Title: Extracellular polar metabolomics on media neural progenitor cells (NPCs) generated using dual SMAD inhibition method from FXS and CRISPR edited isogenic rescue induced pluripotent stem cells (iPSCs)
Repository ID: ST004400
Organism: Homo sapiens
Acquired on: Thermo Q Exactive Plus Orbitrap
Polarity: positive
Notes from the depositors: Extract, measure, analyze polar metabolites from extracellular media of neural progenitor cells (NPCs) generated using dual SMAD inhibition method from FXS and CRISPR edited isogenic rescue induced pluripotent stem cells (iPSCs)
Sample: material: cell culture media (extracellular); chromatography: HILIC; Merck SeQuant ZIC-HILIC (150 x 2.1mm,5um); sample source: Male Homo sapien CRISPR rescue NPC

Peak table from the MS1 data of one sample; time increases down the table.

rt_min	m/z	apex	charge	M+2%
10.31	122.060	5.8e4	-	-
10.31	126.066	4.5e4	-	-
10.34	442.146	3.3e5	1	-
10.34	192.113	1.8e5	-	-
10.34	295.093	1.3e5	-	-
10.34	190.097	6.4e4	-	-
10.34	197.092	6.1e4	-	-
10.34	247.101	5.9e4	-	-
10.34	185.165	5.8e4	-	-
10.34	180.087	4.3e4	-	-
10.34	133.101	3.9e4	-	-
10.36	332.331	7.8e4	-	-
10.36	154.097	6.8e4	-	-
10.36	129.055	5.7e4	-	-
10.36	75.056	4.6e4	-	-
10.39	180.044	7.0e4	-	-
10.39	130.098	5.6e4	-	-
10.39	212.118	5.0e4	-	-
10.39	174.160	4.7e4	-	-
10.41	91.055	1.2e5	-	-
10.41	94.045	9.1e4	-	-
10.41	250.176	6.5e4	-	-
10.41	168.098	5.1e4	-	-
10.41	222.123	5.1e4	-	-
10.41	388.342	5.0e4	-	-
10.41	365.207	4.7e4	-	-
10.43	141.051	3.9e5	-	-
10.43	134.118	1.5e5	-	-
10.43	112.112	9.2e4	-	-
10.43	140.070	9.2e4	-	-
10.43	118.090	9.2e4	-	-
10.43	161.071	5.3e4	-	-
10.43	207.017	4.1e4	-	-
10.43	248.113	3.5e4	-	-
10.46	188.176	2.7e5	-	-
10.46	275.091	5.4e4	-	-
10.46	168.149	4.2e4	-	-
10.46	147.168	4.1e4	-	-
10.48	83.050	3.6e4	-	-
10.51	73.077	1.1e5	-	-
